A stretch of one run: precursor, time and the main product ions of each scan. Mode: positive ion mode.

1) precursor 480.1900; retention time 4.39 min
mz,intensity [%]
179.0470,10
351.0400,7
407.1021,100
424.1281,5
463.1649,48
480.1917,12

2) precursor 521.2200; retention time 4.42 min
mz,intensity [%]
211.0998,11
295.1523,17
381.0480,10
387.0706,10
393.2438,12
433.2894,14
443.2621,11
444.2897,26
453.3637,11
461.1341,57
462.1396,15
463.2699,39
465.2044,20
477.1974,11
485.1972,28
502.3973,10
503.3607,100
504.2969,59

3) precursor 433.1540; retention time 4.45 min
mz,intensity [%]
321.0034,26
347.0425,7
377.0157,100

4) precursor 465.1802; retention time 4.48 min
mz,intensity [%]
331.1110,4
387.1541,63
409.0745,25
433.1280,100

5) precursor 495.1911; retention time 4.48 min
mz,intensity [%]
369.1746,14
439.1263,100

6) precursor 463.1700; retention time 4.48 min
mz,intensity [%]
275.0083,11
351.0396,22
407.1024,100
463.1652,24

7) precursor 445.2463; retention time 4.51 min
mz,intensity [%]
245.0451,10
251.0595,7
257.0220,7
271.3099,6
310.9965,8
315.1347,16
329.2272,10
364.1711,9
368.1779,6
399.2840,7
401.0654,10
403.2049,9
410.3371,6
427.3592,43
428.9390,100
433.2982,8
436.8270,7
445.2480,36

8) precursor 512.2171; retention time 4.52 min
mz,intensity [%]
466.2268,6
467.1960,20
469.7367,9
494.2495,14
495.2207,100

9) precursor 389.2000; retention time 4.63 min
mz,intensity [%]
277.0731,4
332.1346,33
333.1365,100
389.1994,20

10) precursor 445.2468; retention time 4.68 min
mz,intensity [%]
181.1210,17
220.9953,25
315.1979,32
333.1853,16
363.2589,38
365.1333,36
381.2203,28
387.2799,74
389.0097,19
399.3446,17
401.1093,24
410.2880,22
411.2274,17
413.3192,25
427.3263,100
428.3124,59
429.1295,65
430.1791,28

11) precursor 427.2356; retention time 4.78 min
mz,intensity [%]
185.0833,39
197.0984,8
203.1264,15
269.1080,48
295.1159,10
297.2135,20
309.1488,8
315.2000,76
334.1275,9
334.8936,8
339.1837,22
353.3270,8
367.2243,28
369.1483,20
381.2785,12
383.0327,10
409.0948,100
410.2639,49

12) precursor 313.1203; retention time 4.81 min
mz,intensity [%]
83.0649,63
174.9795,27
227.1021,8
231.0802,5
257.0741,100
295.1560,18

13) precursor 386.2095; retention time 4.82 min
mz,intensity [%]
326.1883,5
341.2596,5
350.3370,5
351.1740,5
368.3200,17
369.1634,100

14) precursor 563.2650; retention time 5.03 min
mz,intensity [%]
464.9853,5
503.0492,12
505.2513,10
506.2924,4
507.1834,100
544.5457,5
545.3842,22
546.2408,6

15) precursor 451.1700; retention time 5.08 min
mz,intensity [%]
165.0314,15
175.0156,6
231.0786,7
260.9928,7
313.1207,5
321.0294,6
331.1311,100
339.0400,12
369.1835,8
377.0924,42
387.1941,55
394.0900,5
395.1021,90
433.1545,53
451.1638,42

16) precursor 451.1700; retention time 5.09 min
mz,intensity [%]
331.2213,4
387.2003,56
393.0866,5
394.2268,23
395.1223,100
433.1553,47

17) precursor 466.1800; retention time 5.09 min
mz,intensity [%]
104.1070,50
184.0735,100
393.0869,7
448.2827,14

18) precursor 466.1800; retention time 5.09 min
mz,intensity [%]
104.0923,15
184.0852,31
448.3256,100
449.1395,59

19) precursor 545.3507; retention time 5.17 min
mz,intensity [%]
325.1850,23
386.0651,37
407.6920,31
457.1718,44
466.8762,48
469.0336,27
485.1710,47
487.3879,100
489.2303,86
509.1481,27
510.4251,25
513.3312,46
525.2249,29
526.1140,34
527.3931,81
528.2991,52
536.6364,47
539.8267,46

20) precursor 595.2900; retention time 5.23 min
mz,intensity [%]
425.1127,13
481.1758,100
539.2285,30

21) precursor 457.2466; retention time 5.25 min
mz,intensity [%]
156.1558,86
157.1582,17
250.9725,32
253.1526,19
325.2348,19
327.2497,20
353.0016,12
369.2783,17
372.2145,20
385.0929,12
396.2024,16
397.0713,67
398.2050,24
399.2403,49
413.1907,30
421.2354,14
439.2746,100
440.3377,21

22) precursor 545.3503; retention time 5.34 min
mz,intensity [%]
351.2466,32
369.2794,45
387.3094,43
397.3962,33
413.9127,60
419.3133,40
420.1698,30
433.2332,33
460.8644,34
464.1884,28
469.3079,29
478.8199,52
487.4182,41
489.2172,83
497.1920,87
499.4767,58
527.4081,100
537.3782,36

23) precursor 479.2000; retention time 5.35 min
mz,intensity [%]
181.0264,20
369.1833,100
447.1706,18
479.1953,12

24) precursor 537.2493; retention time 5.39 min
mz,intensity [%]
181.0264,7
281.0508,4
369.1834,100
447.1690,14
479.1903,5

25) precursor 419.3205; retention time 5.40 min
mz,intensity [%]
162.1107,21
163.1169,45
190.0837,7
191.0898,90
192.0959,100
209.1225,63
373.3159,8

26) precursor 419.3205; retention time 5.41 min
mz,intensity [%]
163.1336,6
191.1052,14
192.1001,14
208.1353,11
209.1058,100
372.3409,7
373.3125,11
400.3359,18
401.3212,27

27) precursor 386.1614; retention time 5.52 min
mz,intensity [%]
313.1087,7
345.1539,100
368.4102,5
369.1776,20

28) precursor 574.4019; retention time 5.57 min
mz,intensity [%]
307.0268,10
471.1935,15
488.2655,24
489.1562,10
497.4073,32
498.4067,11
513.9542,22
515.1739,11
516.1888,26
529.6652,14
531.3781,11
538.3939,15
539.3745,32
555.3135,27
556.3271,83
557.3975,100
565.2977,23
566.0425,18

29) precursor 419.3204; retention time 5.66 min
mz,intensity [%]
133.0844,4
162.1109,22
163.1171,47
190.0838,6
191.0900,88
192.0960,100
209.1226,69
372.3099,4
373.3162,8

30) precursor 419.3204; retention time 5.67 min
mz,intensity [%]
163.1751,6
191.1273,15
192.1270,14
208.2665,11
209.1215,100
372.3670,8
373.3459,11
400.3670,18
401.3273,27

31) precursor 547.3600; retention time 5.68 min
mz,intensity [%]
375.0651,4
475.0429,10
486.4869,6
487.2971,38
488.2893,13
489.2347,5
503.3007,6
528.7655,9
529.3738,42
530.3570,48
538.1387,100
538.9532,34

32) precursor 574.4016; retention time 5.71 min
mz,intensity [%]
431.2564,7
432.3069,6
487.1996,5
488.3510,10
497.4223,8
513.7416,6
515.2139,9
516.3939,6
538.3124,6
539.2852,8
548.7151,7
556.4167,100
557.3971,49
564.4205,5
565.7910,7

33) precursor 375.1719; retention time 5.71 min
mz,intensity [%]
263.0473,47
319.1099,100
375.1729,60

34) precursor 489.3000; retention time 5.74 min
mz,intensity [%]
319.1104,4
320.1133,13
321.1157,14
375.1763,7
376.1761,59
377.1790,100
433.2413,19

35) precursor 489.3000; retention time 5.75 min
mz,intensity [%]
376.2131,9
377.1773,11
431.3250,6
432.3504,54
433.2585,100

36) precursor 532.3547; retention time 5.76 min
mz,intensity [%]
375.1726,100
431.2351,84
487.2979,31

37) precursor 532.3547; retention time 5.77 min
mz,intensity [%]
431.2152,25
487.2684,100
515.3174,6

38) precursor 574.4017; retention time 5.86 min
mz,intensity [%]
371.0745,5
375.2012,5
441.3695,4
452.5009,5
479.3995,4
488.4818,7
497.3552,16
514.2458,6
515.2706,4
516.3594,4
517.0197,4
531.8082,7
538.3158,5
539.2930,16
556.3696,100
557.5150,77

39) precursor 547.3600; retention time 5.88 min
mz,intensity [%]
475.2456,8
487.1953,33
488.1556,6
528.7191,7
529.4034,21
530.3607,41
538.1538,100
538.8483,30

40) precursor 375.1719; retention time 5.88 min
mz,intensity [%]
263.0472,47
319.1099,100
375.1729,59

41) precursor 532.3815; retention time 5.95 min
mz,intensity [%]
431.2328,9
487.3031,39
515.3773,100

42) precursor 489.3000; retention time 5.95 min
mz,intensity [%]
376.2283,6
377.1709,6
431.2915,6
432.2911,38
433.2356,72
471.3433,99
472.3317,100

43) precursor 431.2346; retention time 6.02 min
mz,intensity [%]
263.0470,19
319.1097,79
375.1727,100

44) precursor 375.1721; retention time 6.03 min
mz,intensity [%]
263.0473,46
319.1100,100
375.1730,57

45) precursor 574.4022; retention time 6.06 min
mz,intensity [%]
472.7972,10
481.1211,100
481.9691,34
487.3935,6
488.3687,12
497.3176,4
507.3626,4
539.1589,5
548.4090,6
556.6540,5
557.3510,16

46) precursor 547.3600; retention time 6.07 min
mz,intensity [%]
237.2120,6
377.1055,6
403.3177,4
449.1349,4
479.2419,14
485.9923,5
487.3470,100
488.3792,14
491.1035,5
503.1213,4
511.3442,4
529.3535,44
530.4561,51
538.3989,21

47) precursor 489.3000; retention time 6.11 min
mz,intensity [%]
376.1651,7
377.1138,9
431.5210,5
432.2398,30
433.1921,100
471.2805,16
472.3159,30

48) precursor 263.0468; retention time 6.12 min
mz,intensity [%]
109.0631,4
123.1580,7
135.0933,4
161.1477,8
189.1317,9
193.0917,5
203.2165,4
217.2579,16
244.2810,5
245.1963,100

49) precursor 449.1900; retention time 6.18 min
mz,intensity [%]
97.0048,8
117.0100,100
147.0209,50
149.0363,14
159.0205,5
165.0313,25
179.0470,14
210.9924,5
213.0081,18
215.0834,6
229.0989,9
243.0185,81
353.1879,7
361.0972,14
387.1500,6
393.1199,7
417.1598,19
449.1842,15

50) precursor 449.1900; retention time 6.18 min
mz,intensity [%]
146.9810,8
242.9747,100
392.0924,4
393.0839,14
417.1241,27

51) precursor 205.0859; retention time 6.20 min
mz,intensity [%]
133.0632,5
135.1173,8
149.0966,6
149.1330,18
159.1167,13
163.0760,10
163.1126,16
175.8253,6
177.0912,12
177.1283,9
187.0756,6
187.1141,10
205.0880,100

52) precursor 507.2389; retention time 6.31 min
mz,intensity [%]
295.3557,8
393.3479,9
400.1123,100
400.8561,27
414.8077,83
425.1451,10
431.1809,9
433.2936,9
445.4229,9
447.3092,37
449.2538,38
463.2369,10
465.2223,9
471.1815,11
478.2946,8
489.2403,81
490.2270,17
498.9206,36

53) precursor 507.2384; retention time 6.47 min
mz,intensity [%]
347.1805,5
383.2115,9
401.7618,4
414.4240,5
419.2673,9
433.4705,5
445.5123,4
447.2824,22
448.5298,4
449.2364,10
451.2201,5
465.5674,5
471.2878,5
477.1311,5
489.2954,44
490.3095,12
498.8048,100

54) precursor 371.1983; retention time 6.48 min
mz,intensity [%]
83.0666,6
101.0488,5
159.0285,50
165.0355,9
211.0345,7
215.1090,100
315.1302,5

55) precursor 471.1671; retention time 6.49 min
mz,intensity [%]
353.2674,4
383.1719,7
397.0458,6
410.1378,7
411.1624,26
413.1538,9
425.3599,7
434.7342,7
435.4342,5
453.3430,100
454.3451,32
461.7482,12
462.4471,19

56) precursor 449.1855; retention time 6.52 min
mz,intensity [%]
146.9387,8
243.0399,100
417.1600,23
430.5154,4
431.4200,12

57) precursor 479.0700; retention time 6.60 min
mz,intensity [%]
117.0100,10
127.0155,10
147.0208,14
179.0471,8
191.1182,58
192.0962,6
206.1417,100
209.0578,7
210.1285,7
243.0186,9
273.0290,42
353.1885,7
437.0573,52
450.0280,4
479.0678,49

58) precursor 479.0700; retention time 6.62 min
mz,intensity [%]
147.0449,6
191.1416,13
192.1698,4
195.0567,7
206.1194,36
207.0064,4
210.0964,9
273.0421,100
419.2869,8
421.2559,5
423.1420,6
437.0935,6
438.1559,5
443.3372,4
459.7428,6
461.4057,19

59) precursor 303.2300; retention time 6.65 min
mz,intensity [%]
179.0832,5
193.0789,5
215.1590,6
243.1516,8
245.1838,13
247.2166,7
257.1872,25
261.2098,5
267.1637,8
275.2650,9
285.2094,100
303.2295,7

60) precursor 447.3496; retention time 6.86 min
mz,intensity [%]
129.0428,34
131.0464,40
148.0414,10
191.0683,10
192.0672,13
209.1107,52
210.0937,22
290.1255,5
348.7400,6
401.3498,8
402.3908,6
428.3225,6
429.4515,27
430.5061,75
431.4866,100

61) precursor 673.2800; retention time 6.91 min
mz,intensity [%]
331.0867,7
387.1496,15
505.0951,11
561.1579,78
617.2200,100
673.2830,35

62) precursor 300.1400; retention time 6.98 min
mz,intensity [%]
100.0757,100
106.0647,44
282.2801,38

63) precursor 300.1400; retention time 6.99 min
mz,intensity [%]
100.0528,8
200.2053,4
212.2284,4
216.0172,7
239.2958,12
240.2837,13
241.1615,8
242.2006,5
255.2783,6
256.3066,6
257.3178,6
259.0648,5
265.2786,7
272.2899,7
282.2779,100
283.2242,70

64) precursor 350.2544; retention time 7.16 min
mz,intensity [%]
143.1202,6
144.1422,6
171.1108,100
218.1769,92
332.2557,6
333.2614,6

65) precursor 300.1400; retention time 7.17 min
mz,intensity [%]
168.1533,2
237.1831,2
240.2966,5
241.1699,2
254.1590,8
255.1439,2
257.0672,3
258.1101,2
258.9291,5
265.2167,2
281.3032,7
282.2301,45
283.1801,39
300.1384,100

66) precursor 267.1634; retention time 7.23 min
mz,intensity [%]
123.0831,16
165.1476,4
169.0582,27
179.1780,5
183.2019,12
185.1896,7
193.1370,5
197.1096,14
203.2488,7
207.1814,8
209.0895,13
211.0929,27
221.1808,8
225.1605,13
231.1665,8
239.2198,8
249.1964,56
267.1652,100

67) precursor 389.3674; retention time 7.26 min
mz,intensity [%]
132.1214,3
133.1276,66
162.1430,39
179.1696,32
298.3046,3
325.3158,5
343.3262,3
371.3590,3
372.3417,10
389.3684,100

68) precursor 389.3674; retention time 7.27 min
mz,intensity [%]
133.1122,77
162.1528,12
179.1793,14
325.3410,19
342.3346,4
343.3551,100
371.3705,58
372.3530,47

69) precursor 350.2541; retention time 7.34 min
mz,intensity [%]
115.0938,15
133.1045,7
143.0889,16
171.1201,100
218.1574,8
350.2546,9

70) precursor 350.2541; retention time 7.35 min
mz,intensity [%]
143.0818,6
144.0876,5
171.0830,100
218.1041,95
332.2469,7
333.2574,8

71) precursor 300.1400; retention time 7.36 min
mz,intensity [%]
72.0755,9
90.0856,5
240.0233,9
254.2536,100
281.2706,11
282.1564,46
283.1136,61

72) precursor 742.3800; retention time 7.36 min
mz,intensity [%]
543.1907,5
599.2539,34
655.3163,100
742.3838,87

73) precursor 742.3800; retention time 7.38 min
mz,intensity [%]
599.2431,8
655.3109,100
656.3525,17

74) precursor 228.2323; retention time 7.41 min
mz,intensity [%]
88.0602,88
95.1250,8
100.1222,11
102.1235,63
109.1168,9
116.1544,27
128.1545,6
129.1678,6
130.1318,13
158.1979,8
169.2130,7
170.0512,7
172.2169,16
175.1250,46
183.9537,6
193.1590,79
210.1751,29
211.2166,100

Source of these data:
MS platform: LTQ Velos ETD
Method: LC-MS/MS lipidomics, positive mode
Run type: pooled QC
Data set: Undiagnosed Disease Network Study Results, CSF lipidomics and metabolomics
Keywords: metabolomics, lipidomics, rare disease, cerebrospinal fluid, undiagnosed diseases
